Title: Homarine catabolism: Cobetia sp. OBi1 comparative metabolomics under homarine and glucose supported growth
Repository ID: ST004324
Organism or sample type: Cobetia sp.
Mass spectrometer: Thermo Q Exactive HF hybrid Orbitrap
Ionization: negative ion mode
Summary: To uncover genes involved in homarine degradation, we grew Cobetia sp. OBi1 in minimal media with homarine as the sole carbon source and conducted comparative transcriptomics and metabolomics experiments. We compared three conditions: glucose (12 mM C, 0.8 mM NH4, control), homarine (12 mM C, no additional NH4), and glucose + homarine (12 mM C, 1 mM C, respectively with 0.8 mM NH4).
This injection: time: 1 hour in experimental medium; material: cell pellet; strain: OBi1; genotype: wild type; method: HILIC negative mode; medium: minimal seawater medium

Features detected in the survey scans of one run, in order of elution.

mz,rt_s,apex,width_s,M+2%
63.961,719,3.5e4,9,-
135.035,719,2.9e4,9,-
81.045,720,1.7e5,13,-
108.019,720,8.7e4,16,-
65.997,720,8.3e4,9,-
76.003,720,8.0e4,6,-
93.008,720,8.0e4,24,-
127.050,720,4.4e4,26,-
140.046,720,4.2e4,15,-
108.056,720,4.1e4,16,-
165.077,720,3.6e4,16,-
136.051,721,1.8e5,19,-
157.051,721,1.1e5,13,-
107.024,721,9.9e4,21,-
177.078,721,8.5e4,10,-
125.035,721,7.0e4,42,-
173.083,721,6.0e4,21,-
69.008,721,4.7e4,10,-
116.024,721,4.5e4,16,-
139.050,721,3.7e4,22,-
188.938,721,3.6e4,23,-
212.019,722,8.4e4,42,-
157.011,722,8.1e4,33,-
172.009,722,5.4e4,10,-
93.018,722,4.3e4,8,-
161.082,722,4.1e4,9,-
185.083,722,3.2e4,10,-
151.039,722,2.9e4,7,-
85.028,723,2.1e5,18,-
194.939,723,2.0e5,24,-
245.114,723,5.8e4,9,-
146.024,724,1.2e5,71,-
169.011,724,9.1e4,8,-
320.995,724,8.5e4,7,-
293.176,724,4.9e4,73,-
94.962,724,3.8e4,17,-
180.958,724,3.4e4,9,-
105.045,725,1.9e5,22,-
171.067,725,1.5e5,20,-
118.040,725,1.4e5,12,-
131.035,725,1.4e5,12,-
130.040,725,1.3e5,13,-
96.056,725,8.1e4,26,-
61.027,725,7.5e4,26,-
328.981,725,6.0e4,7,-
190.073,725,5.8e4,45,-
398.973,725,5.7e4,9,-
154.061,725,5.6e4,43,-
209.024,725,4.7e4,8,-
160.051,725,4.6e4,6,-
173.046,725,4.6e4,15,-
183.067,725,4.4e4,12,-
201.078,725,4.3e4,14,-
101.034,725,4.1e4,33,-
116.959,725,3.0e4,9,-
120.037,726,1.5e5,10,-
134.046,726,8.8e4,24,-
133.040,726,4.0e4,16,-
196.054,726,3.0e4,11,-
135.035,726,2.9e4,35,-
102.026,727,1.7e5,14,-
345.011,727,9.1e4,10,-
172.062,727,5.5e4,16,-
94.996,727,4.3e4,13,-
93.019,727,4.2e4,8,-
120.019,727,3.5e4,8,-
316.045,728,2.5e5,10,-
163.062,728,1.6e5,21,-
134.035,728,1.4e5,19,-
337.056,728,9.6e4,10,-
147.067,728,9.5e4,18,-
175.062,728,8.1e4,7,-
162.067,728,7.4e4,9,-
198.078,728,5.6e4,27,-
187.062,728,5.2e4,26,-
423.030,728,3.7e4,24,-
123.008,728,3.3e4,50,-
112.003,728,2.9e4,33,-
208.934,729,2.0e5,4,-
80.916,729,1.8e5,5,-
78.918,729,1.4e5,14,-
210.931,729,1.1e5,6,-
111.019,729,1.1e5,28,-
228.070,729,6.9e4,34,-
348.870,729,5.3e4,9,-
84.027,729,4.7e4,12,-
123.019,729,3.4e4,13,-
99.925,729,3.2e4,7,-
260.089,729,3.1e4,10,-
192.998,730,8.2e4,9,-
313.044,730,7.0e4,13,-
401.006,730,5.9e4,8,-
61.008,730,4.0e4,19,-
372.070,730,2.9e4,15,-
103.998,731,7.4e4,148,-
116.034,731,4.7e4,25,-
170.009,732,8.6e4,11,-
231.098,732,5.4e4,12,-
94.037,732,2.7e4,44,-
302.534,734,1.6e5,13,-
318.980,734,6.8e4,9,-
197.021,734,6.0e4,11,-
137.990,734,5.4e4,9,-
628.056,734,5.3e4,10,-
227.102,734,4.0e4,11,-
233.078,734,3.8e4,13,-
168.990,735,1.9e5,12,-
103.014,735,4.7e4,50,-
298.971,735,3.4e4,13,-
135.055,737,3.3e4,5,-
159.029,737,3.2e4,13,-
166.995,738,9.2e4,10,-
94.997,738,3.9e4,29,-
233.924,738,3.8e4,32,-
239.140,738,3.3e4,8,-
246.968,738,3.1e4,8,-
499.171,739,1.2e5,8,-
139.975,739,3.5e4,9,-
144.029,739,3.0e4,8,-
74.993,740,1.3e5,54,-
325.184,740,2.9e4,24,-
91.058,740,2.8e4,15,-
61.017,741,1.2e5,5,-
391.123,741,5.3e4,14,-
351.142,741,3.7e4,6,-
234.921,741,3.4e4,18,-
94.962,741,3.4e4,22,-
459.114,741,3.0e4,9,-
473.083,741,3.0e4,13,-
258.921,741,2.8e4,10,-
500.203,742,3.6e4,7,-
375.131,743,2.4e5,14,-
415.141,743,3.3e4,9,-
375.119,743,3.1e4,11,-
416.145,744,2.1e5,11,-
389.126,744,1.8e5,11,-
219.175,744,3.2e4,20,-
374.128,744,3.2e4,10,-
122.035,745,9.8e4,6,-
399.155,745,5.2e4,15,-
397.113,746,4.2e4,9,-
76.990,747,3.2e4,9,-
138.030,748,4.3e4,26,-
286.912,748,3.9e4,23,-
390.034,748,3.0e4,7,-
311.169,748,2.9e4,19,-
136.051,749,2.4e5,8,-
82.029,749,2.3e5,15,-
131.035,749,2.2e5,4,-
163.062,749,2.1e5,18,-
148.051,749,2.0e5,20,-
105.045,749,1.9e5,25,-
107.043,749,1.8e5,14,-
368.052,749,1.8e5,10,-
123.055,749,1.7e5,28,-
121.051,749,1.7e5,16,-
134.035,749,1.7e5,25,-
159.067,749,1.6e5,7,-
110.035,749,1.6e5,15,-
426.022,749,1.6e5,17,-
130.040,749,1.5e5,25,-
171.067,749,1.5e5,14,-
66.009,749,1.5e5,5,-
122.035,749,1.4e5,3,-
99.019,749,1.4e5,49,-
97.040,749,1.4e5,118,-
150.066,749,1.3e5,25,-
157.051,749,1.2e5,15,-
186.078,749,1.2e5,12,-
108.019,749,1.2e5,5,-
133.051,749,1.2e5,25,-
124.051,749,1.2e5,20,-
93.008,749,1.2e5,8,-
90.009,749,1.1e5,9,-
177.077,749,1.1e5,10,-
162.067,749,1.0e5,9,-
147.067,749,9.6e4,13,-
175.062,749,8.9e4,14,-
84.019,749,8.4e4,11,-
198.078,749,7.5e4,4,-
173.083,749,6.9e4,10,-
202.073,749,6.4e4,19,-
313.931,749,6.2e4,22,-
326.092,749,6.0e4,14,-
140.046,749,5.8e4,17,-
164.046,749,4.7e4,11,-
98.035,749,4.3e4,12,-
146.035,749,4.2e4,24,-
179.056,749,4.2e4,57,-
94.003,749,4.0e4,8,-
104.024,749,3.9e4,16,-
135.030,749,3.5e4,23,-
216.089,749,3.1e4,8,-
193.073,749,2.7e4,16,-
120.019,749,2.7e4,16,-
61.001,750,1.6e5,6,-
76.987,750,1.0e5,8,-
65.997,750,9.5e4,8,-
157.011,750,8.9e4,21,-
185.003,750,6.7e4,12,-
211.277,750,6.2e4,52,-
203.067,750,4.2e4,14,-
237.028,750,4.0e4,10,-
68.024,750,3.7e4,14,-
201.078,750,3.5e4,8,-
135.067,750,2.9e4,15,-
346.056,751,3.2e4,23,-
84.989,752,3.9e4,41,-
184.062,752,3.6e4,16,-
185.083,752,3.3e4,42,-
351.041,752,3.0e4,7,-
154.086,752,3.0e4,20,-
61.017,753,1.5e5,4,-
122.035,753,1.3e5,4,-
76.003,753,1.1e5,8,-
69.008,753,8.9e4,10,-
134.071,753,5.8e4,17,-
215.009,753,5.5e4,75,-
133.059,753,4.1e4,26,-
108.039,753,4.1e4,44,-
227.202,753,3.3e4,25,-
227.057,753,3.2e4,73,-
165.077,753,3.1e4,12,-
215.083,753,3.0e4,17,-
103.003,754,2.2e5,15,-
431.007,754,1.7e5,22,-
228.932,754,4.7e4,16,-
135.055,754,4.0e4,12,-
170.027,754,3.5e4,7,-
242.052,754,2.8e4,15,-
229.012,755,1.4e5,23,-
152.034,755,3.1e4,32,-
165.040,755,3.0e4,26,-
311.902,755,2.8e4,16,-
166.957,756,8.2e4,58,-
344.027,756,4.0e4,15,-
82.005,756,2.8e4,7,-
284.268,757,7.3e4,46,-
180.957,757,6.8e4,16,-
300.904,757,3.5e4,24,-
347.040,757,3.0e4,7,-
122.967,758,7.6e4,27,-
95.984,758,2.9e4,10,-
159.029,758,2.8e4,15,-
122.035,760,1.1e5,5,-
234.932,760,7.1e4,30,-
185.010,760,2.9e4,19,-
74.993,761,1.4e5,60,-
61.027,761,6.4e4,16,-
172.062,761,5.0e4,12,-
171.019,761,3.8e4,45,-
221.154,761,3.4e4,49,-
204.913,761,3.0e4,25,-
89.023,762,1.8e5,19,-
162.959,762,1.2e5,23,-
182.012,762,6.0e4,12,-
178.903,762,4.0e4,19,-
236.988,763,6.0e4,7,-
258.039,764,1.7e5,17,-
144.975,764,1.2e5,96,-
157.011,764,7.0e4,8,-
161.082,764,3.6e4,27,-
84.027,764,3.5e4,25,-
166.061,764,3.3e4,9,-
131.035,766,1.8e5,17,-
122.035,766,1.4e5,5,-
144.056,766,6.0e4,26,-
173.046,766,5.2e4,7,-
123.019,766,4.8e4,26,-
133.040,766,4.1e4,21,-
201.078,766,3.7e4,9,-
143.070,766,3.6e4,25,-
119.060,766,3.6e4,8,-
190.972,766,2.7e4,13,-
215.032,767,2.4e5,4,-
157.061,767,1.2e5,13,-
210.931,767,1.2e5,8,-
132.867,767,1.0e5,9,-
156.996,767,1.0e5,15,-
145.061,767,8.0e4,7,-
61.003,767,7.6e4,6,-
348.870,767,5.9e4,19,-
99.044,767,3.6e4,21,-
143.034,769,4.0e4,66,-
92.021,769,3.3e4,10,-
110.024,770,3.9e4,73,-
389.168,771,2.3e5,10,-
504.084,771,7.8e4,18,-
61.009,771,3.1e4,12,-
94.029,772,5.9e4,71,-
152.046,772,5.1e4,18,-
140.046,772,3.8e4,22,-
240.547,773,1.3e5,17,-
256.991,773,1.1e5,19,-
308.099,773,7.0e4,9,-
526.066,773,3.9e4,14,-
152.985,773,3.5e4,14,-
411.150,773,2.9e4,16,-
82.040,774,2.0e5,16,-
175.062,774,1.1e5,6,-
138.066,774,9.7e4,6,-
76.003,774,6.9e4,21,-
144.056,774,4.9e4,5,-
173.046,774,4.7e4,31,-
164.046,774,4.4e4,29,-
390.172,774,3.9e4,14,-
166.061,774,3.3e4,9,-
95.024,775,1.8e5,45,-
131.035,775,1.5e5,14,-
130.040,775,1.5e5,7,-
122.035,775,1.4e5,6,-
159.067,775,1.3e5,7,-
107.024,775,1.2e5,6,-
118.040,775,1.2e5,21,-
124.051,775,1.1e5,12,-
121.040,775,9.0e4,8,-
149.046,775,7.8e4,8,-
76.987,775,6.3e4,5,-
116.024,775,5.1e4,17,-
146.035,775,4.3e4,12,-
190.073,775,4.0e4,4,-
120.019,775,3.9e4,16,-
139.050,775,3.9e4,18,-
116.959,775,3.5e4,86,-
119.060,775,3.3e4,4,-
165.077,775,3.3e4,17,-
80.916,776,1.9e5,6,-
117.928,776,9.5e4,69,-
168.027,776,8.3e4,6,-
93.019,776,7.1e4,7,-
286.912,776,6.7e4,15,-
157.011,776,6.7e4,27,-
119.024,776,5.0e4,17,-
172.007,776,3.8e4,75,-
107.037,776,3.6e4,6,-
78.972,776,3.4e4,14,-
201.078,776,3.4e4,9,-
96.019,776,3.3e4,4,-
124.039,776,3.2e4,18,-
126.019,776,3.1e4,22,-
211.062,776,2.7e4,16,-
80.011,777,1.2e5,121,-
147.029,777,1.1e5,5,-
210.931,777,9.2e4,5,-
68.024,777,5.4e4,17,-
215.082,777,3.5e4,14,-
123.008,777,3.1e4,22,-
112.003,777,3.1e4,42,-
246.110,778,1.1e5,13,-
338.544,778,9.9e4,12,-
678.096,778,9.4e4,12,-
212.132,778,8.9e4,81,-
227.104,778,5.0e4,21,-
325.184,778,4.1e4,16,-
258.921,780,3.5e4,64,-
204.913,780,3.1e4,5,-
84.019,781,5.0e4,22,-
61.036,781,4.8e4,18,-
155.058,781,3.2e4,16,-
289.104,782,1.6e5,9,-
90.009,782,9.3e4,6,-
137.035,782,8.7e4,127,-
112.014,782,5.4e4,26,-
133.040,782,4.3e4,19,-
111.008,782,3.6e4,23,-
292.892,782,3.6e4,24,-
225.089,782,3.2e4,8,-
122.035,783,1.3e5,11,-
100.003,783,9.0e4,19,-
61.027,783,6.0e4,23,-
235.121,783,4.7e4,46,-
160.949,783,4.2e4,113,-
140.965,785,5.8e4,31,-
587.030,785,4.5e4,9,-
61.005,785,4.1e4,25,-
135.035,785,3.1e4,15,-
154.086,785,2.9e4,28,-
233.924,785,2.7e4,18,-
105.935,786,1.8e5,59,-
282.020,786,1.1e5,8,-
566.051,786,7.1e4,12,-
188.939,787,5.8e4,33,-
78.966,787,3.4e4,49,-
118.950,787,3.0e4,38,-
95.007,789,4.5e4,12,-
127.014,789,3.8e4,25,-
118.941,789,3.1e4,21,-
276.932,789,3.0e4,45,-
159.029,789,2.9e4,37,-
325.184,790,3.2e4,39,-
289.115,790,2.8e4,8,-
425.081,791,8.6e4,14,-
300.980,792,3.6e4,70,-
196.928,792,3.4e4,34,-
336.899,793,4.5e4,48,-
140.993,793,4.1e4,70,-
244.166,793,3.3e4,16,-
252.924,793,3.0e4,33,-
88.039,794,1.4e5,17,-
197.017,794,3.3e4,11,-
